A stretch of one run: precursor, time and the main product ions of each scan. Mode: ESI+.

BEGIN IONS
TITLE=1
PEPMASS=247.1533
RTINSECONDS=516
83.033 4
107.036 10
124.064 100
125.067 5
148.066 33
165.096 9
END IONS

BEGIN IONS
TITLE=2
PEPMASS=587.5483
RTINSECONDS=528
64.949 4
158.945 5
195.079 2
497.277 8
519.257 39
520.260 16
521.262 5
585.203 3
585.316 3
585.378 4
585.530 23
587.546 100
END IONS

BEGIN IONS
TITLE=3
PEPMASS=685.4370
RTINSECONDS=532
226.936 1
685.436 100
END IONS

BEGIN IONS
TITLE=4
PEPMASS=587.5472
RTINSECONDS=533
90.950 4
123.018 2
146.985 4
158.944 5
172.958 3
176.998 3
181.065 2
209.067 3
295.148 3
319.117 3
343.221 3
407.193 2
519.257 49
520.263 22
584.568 3
585.288 2
585.448 4
585.530 26
587.546 100
END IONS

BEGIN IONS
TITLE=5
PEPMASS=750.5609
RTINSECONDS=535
88.086 100
90.951 7
158.945 6
172.961 9
198.958 41
215.010 8
226.937 36
240.954 16
253.093 6
301.201 6
437.189 6
685.438 54
686.438 12
709.380 10
710.388 5
END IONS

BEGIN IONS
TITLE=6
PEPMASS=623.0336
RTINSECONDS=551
125.968 5
158.943 6
184.870 5
200.936 25
214.951 12
226.938 8
252.863 6
289.932 8
291.929 6
311.942 5
329.950 6
331.946 11
350.937 6
351.953 11
352.937 6
393.960 22
411.971 6
413.972 11
415.968 18
455.979 23
457.979 8
475.990 20
477.985 50
540.004 100
541.007 9
558.015 39
621.428 6
623.031 89
END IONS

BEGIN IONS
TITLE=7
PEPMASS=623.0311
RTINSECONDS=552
158.945 6
184.870 8
200.937 22
204.955 4
214.953 7
240.952 5
252.862 6
289.931 7
290.917 5
309.937 7
329.954 6
331.945 11
351.951 5
393.965 22
395.956 7
413.971 15
414.974 6
415.968 14
416.951 5
455.984 27
457.978 7
475.992 22
477.989 34
478.992 5
540.004 100
541.008 7
558.017 28
623.033 87
END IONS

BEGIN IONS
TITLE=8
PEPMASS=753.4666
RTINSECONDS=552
88.085 14
90.951 4
158.941 4
172.960 2
198.957 79
199.958 5
200.940 4
214.953 8
216.922 2
216.969 14
226.936 11
240.952 5
243.935 3
301.202 10
350.930 2
423.182 3
475.240 7
489.262 3
497.219 6
685.443 3
686.433 3
709.378 4
710.381 3
751.515 3
753.468 100
END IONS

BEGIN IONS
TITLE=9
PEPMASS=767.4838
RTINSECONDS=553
90.952 4
102.102 22
158.947 5
176.971 3
184.870 3
198.957 74
214.953 5
216.970 10
226.937 25
240.954 9
243.924 3
257.953 5
315.216 5
362.916 3
423.181 4
475.239 3
497.219 8
503.268 3
525.269 3
765.418 5
765.538 3
767.484 100
END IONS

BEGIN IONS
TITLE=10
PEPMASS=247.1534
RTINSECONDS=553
83.032 4
107.036 9
124.064 100
125.067 5
148.066 29
165.094 11
END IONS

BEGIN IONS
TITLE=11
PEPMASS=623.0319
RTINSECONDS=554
64.949 4
200.937 23
214.952 10
226.936 6
269.925 4
289.934 10
311.939 4
329.947 5
331.946 9
333.936 5
350.936 4
351.952 7
353.948 5
373.962 4
391.967 4
393.964 23
411.974 4
413.972 17
415.967 11
455.984 16
457.981 6
475.991 21
477.986 42
478.980 5
540.004 100
541.007 9
558.016 35
623.030 100
END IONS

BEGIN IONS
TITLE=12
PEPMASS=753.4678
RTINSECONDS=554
88.084 8
90.953 3
158.945 8
198.957 74
200.936 7
214.952 5
216.909 3
216.969 9
226.934 12
240.953 6
243.929 3
287.186 4
301.203 4
320.860 2
336.922 4
423.180 3
475.238 4
489.253 5
497.218 8
685.450 2
710.401 3
751.507 2
753.469 100
END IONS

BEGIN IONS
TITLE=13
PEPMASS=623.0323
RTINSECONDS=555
158.945 5
200.934 9
214.954 11
269.925 5
287.936 4
289.933 7
331.945 11
351.952 12
352.936 4
353.947 5
393.965 20
413.972 18
415.968 13
455.981 17
457.982 8
475.991 22
477.986 38
540.004 100
541.008 10
558.016 33
623.031 96
END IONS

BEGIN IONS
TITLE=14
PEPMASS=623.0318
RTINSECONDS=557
90.949 5
125.970 4
158.944 7
200.936 9
214.951 7
216.908 7
226.937 13
289.933 4
291.927 6
329.947 4
331.945 13
349.959 4
351.952 8
373.954 4
393.963 21
413.973 12
415.964 9
455.982 23
457.981 5
475.989 17
477.986 34
540.004 100
541.008 12
558.015 31
559.013 4
623.032 96
END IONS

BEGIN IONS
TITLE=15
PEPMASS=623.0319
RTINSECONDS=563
267.929 4
269.924 6
287.936 5
289.932 9
290.918 5
291.929 4
311.940 4
329.948 5
331.944 14
333.940 4
351.951 11
353.948 6
373.956 6
391.969 5
393.964 27
395.959 5
411.974 4
413.971 18
415.967 16
416.958 4
455.984 21
457.979 7
475.990 24
477.985 41
540.004 100
541.005 11
558.016 32
623.032 81
END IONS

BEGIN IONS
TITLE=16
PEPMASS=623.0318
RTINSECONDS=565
125.969 4
269.925 6
287.937 6
289.932 8
290.916 5
291.929 4
309.942 4
311.936 4
329.947 4
331.944 15
333.941 5
351.952 10
353.948 6
373.956 6
393.963 24
395.958 5
413.970 18
415.967 14
455.984 23
457.979 8
475.991 25
477.987 37
478.984 4
540.004 100
541.006 10
558.015 32
559.018 4
623.031 78
END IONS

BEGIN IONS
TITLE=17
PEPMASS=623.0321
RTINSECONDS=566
125.969 4
269.925 5
287.936 5
289.932 10
290.917 5
291.928 4
311.938 4
329.950 4
331.944 15
333.941 4
351.951 11
353.950 5
373.958 5
391.967 4
393.964 25
395.959 5
411.976 4
413.971 18
415.966 14
455.983 22
457.982 7
475.990 25
477.986 41
540.004 100
541.007 10
558.015 31
559.017 4
623.031 85
END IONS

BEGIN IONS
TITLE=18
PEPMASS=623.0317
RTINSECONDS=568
125.969 4
287.936 4
289.932 7
290.917 5
331.944 11
333.939 4
351.952 9
353.948 4
373.956 5
393.964 21
395.962 5
413.971 15
415.965 13
455.982 16
457.977 6
475.990 23
477.986 39
540.004 100
541.008 9
558.016 35
559.018 4
623.032 97
END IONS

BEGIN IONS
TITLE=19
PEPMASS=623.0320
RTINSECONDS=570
289.932 6
290.915 4
291.927 5
329.948 5
331.945 11
333.939 4
351.952 10
353.947 5
373.959 4
393.963 24
395.959 5
413.970 14
415.967 15
455.983 19
457.979 6
475.990 23
477.986 39
540.003 100
541.004 10
558.015 31
623.031 99
END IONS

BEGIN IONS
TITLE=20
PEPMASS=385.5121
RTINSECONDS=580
116.940 11
129.081 7
130.980 42
134.950 12
148.992 23
164.964 50
166.968 15
167.003 12
176.989 14
186.928 7
191.005 21
192.011 6
194.999 9
209.017 12
265.002 7
276.029 8
278.030 7
283.055 6
287.010 11
290.922 10
301.029 18
303.022 8
319.040 100
320.045 16
321.041 31
337.049 20
339.050 6
343.091 12
END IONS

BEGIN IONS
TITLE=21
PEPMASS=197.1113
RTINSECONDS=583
70.036 19
70.929 15
72.908 25
90.921 9
98.034 14
98.950 14
106.984 4
111.961 11
114.924 7
116.948 11
124.090 16
124.996 9
130.939 5
130.980 5
132.936 100
136.998 5
141.117 6
142.933 30
148.952 4
150.948 96
153.046 8
154.053 40
155.954 17
168.961 14
169.114 6
173.967 14
195.097 4
197.111 6
END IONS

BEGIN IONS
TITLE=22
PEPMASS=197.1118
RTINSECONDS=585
70.036 28
70.929 15
72.051 5
72.908 39
90.921 7
98.035 20
98.949 26
111.961 13
114.924 9
116.960 7
124.089 16
124.996 11
132.936 100
133.939 6
134.975 5
136.995 5
141.116 5
142.932 24
148.953 5
150.949 84
153.045 7
154.053 38
155.953 19
168.957 12
169.114 13
173.966 12
195.097 5
197.114 8
END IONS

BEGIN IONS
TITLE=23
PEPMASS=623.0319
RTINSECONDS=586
125.969 5
269.924 5
287.936 5
289.932 8
290.917 6
291.928 5
311.938 4
329.949 5
331.945 14
333.940 5
349.955 4
351.952 9
353.947 6
373.957 5
393.964 27
395.960 4
413.971 16
415.967 16
455.983 23
457.978 7
475.990 25
477.985 41
478.984 5
540.004 100
541.007 10
558.015 36
559.019 4
623.032 90
END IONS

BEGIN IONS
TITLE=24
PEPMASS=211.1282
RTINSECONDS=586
70.036 54
86.069 37
92.994 12
98.034 76
104.987 10
107.904 14
112.004 11
114.068 53
116.989 10
122.999 18
127.063 11
130.980 13
132.936 10
135.003 23
137.050 14
138.106 70
146.951 10
148.992 11
149.922 9
150.915 23
150.949 9
153.044 10
154.053 100
155.059 9
155.136 10
166.104 12
183.130 40
211.128 75
END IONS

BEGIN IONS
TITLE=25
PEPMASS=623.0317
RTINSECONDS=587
125.968 4
269.925 5
287.937 4
289.932 6
290.917 4
291.928 4
329.950 5
331.944 13
333.940 4
351.952 9
353.948 5
373.956 5
393.964 25
395.960 4
413.970 15
415.967 14
455.983 21
457.978 6
475.990 22
477.985 41
478.985 5
540.004 100
541.005 10
558.015 35
623.031 91
END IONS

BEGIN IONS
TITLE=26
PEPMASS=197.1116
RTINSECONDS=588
70.036 26
70.929 17
72.052 9
72.908 34
90.921 6
98.034 30
98.950 10
106.981 5
110.047 7
111.961 10
114.924 11
116.948 12
124.090 21
124.996 12
130.980 4
132.936 100
136.998 11
141.118 4
142.932 27
150.948 80
153.047 13
154.054 42
155.953 16
159.002 5
168.959 11
169.113 13
173.968 8
197.111 13
END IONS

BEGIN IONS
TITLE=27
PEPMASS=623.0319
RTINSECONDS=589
125.969 4
269.925 6
287.937 5
289.931 8
290.916 4
291.927 4
309.940 4
311.937 4
329.949 4
331.945 13
333.940 4
351.952 10
352.938 4
353.948 5
373.957 5
393.964 25
395.961 5
413.971 16
415.967 15
455.983 23
457.979 6
475.990 24
477.986 40
478.982 4
540.004 100
541.007 10
558.015 34
623.032 92
END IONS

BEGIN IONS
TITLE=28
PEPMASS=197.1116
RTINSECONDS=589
70.035 31
70.929 23
72.053 11
72.908 39
90.921 13
98.034 33
98.950 19
106.983 13
110.047 7
111.960 7
114.924 20
116.947 7
116.962 8
124.089 29
124.996 23
130.937 8
132.936 100
136.999 11
141.118 7
142.934 19
150.948 84
153.045 16
154.053 55
155.954 16
168.960 23
169.116 18
173.965 10
197.112 16
END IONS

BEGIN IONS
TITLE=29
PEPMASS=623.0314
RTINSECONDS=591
125.969 4
269.925 4
287.937 4
289.933 8
290.916 5
291.928 5
309.942 4
311.938 4
329.949 5
331.945 15
333.940 4
349.956 4
351.952 10
353.948 6
373.957 5
393.964 26
395.959 4
413.972 16
415.967 14
455.983 21
457.978 7
475.990 23
477.986 41
478.984 4
540.004 100
541.007 10
558.015 32
623.031 85
END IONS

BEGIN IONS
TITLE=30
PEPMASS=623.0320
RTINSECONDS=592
125.969 4
269.924 6
274.921 4
287.935 4
289.932 7
290.916 5
291.928 5
311.939 4
329.948 4
331.945 15
333.941 4
351.952 9
353.948 5
373.958 4
391.968 4
393.964 27
395.961 4
413.971 16
415.967 13
455.983 21
457.979 7
475.990 25
477.985 39
478.982 4
540.004 100
541.006 9
558.015 33
623.032 88
END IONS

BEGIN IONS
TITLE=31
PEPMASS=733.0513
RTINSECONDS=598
115.013 5
130.979 39
148.991 29
167.003 12
223.034 4
377.009 54
386.015 11
397.019 4
602.020 9
622.028 100
623.035 14
641.000 6
644.010 53
645.012 6
END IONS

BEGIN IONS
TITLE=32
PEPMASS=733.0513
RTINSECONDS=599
115.013 5
130.979 33
148.992 33
167.004 12
377.010 54
386.015 12
397.021 6
602.024 9
622.029 100
623.028 15
641.005 4
644.011 63
645.017 6
END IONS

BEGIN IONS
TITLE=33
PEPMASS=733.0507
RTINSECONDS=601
115.013 6
130.980 37
148.991 30
167.004 18
223.034 4
377.009 63
386.016 15
602.024 10
622.028 100
623.032 16
644.011 65
645.013 7
END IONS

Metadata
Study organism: Skin microbe isolates
Mass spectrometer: impact HD
Extract: SPE HLB, 100% MeOH elution
Medium: TSB
Setting: human skin isolate
Material: culture extract of skin isolate
Project: Human Skin Microbiome Isolates
Keywords: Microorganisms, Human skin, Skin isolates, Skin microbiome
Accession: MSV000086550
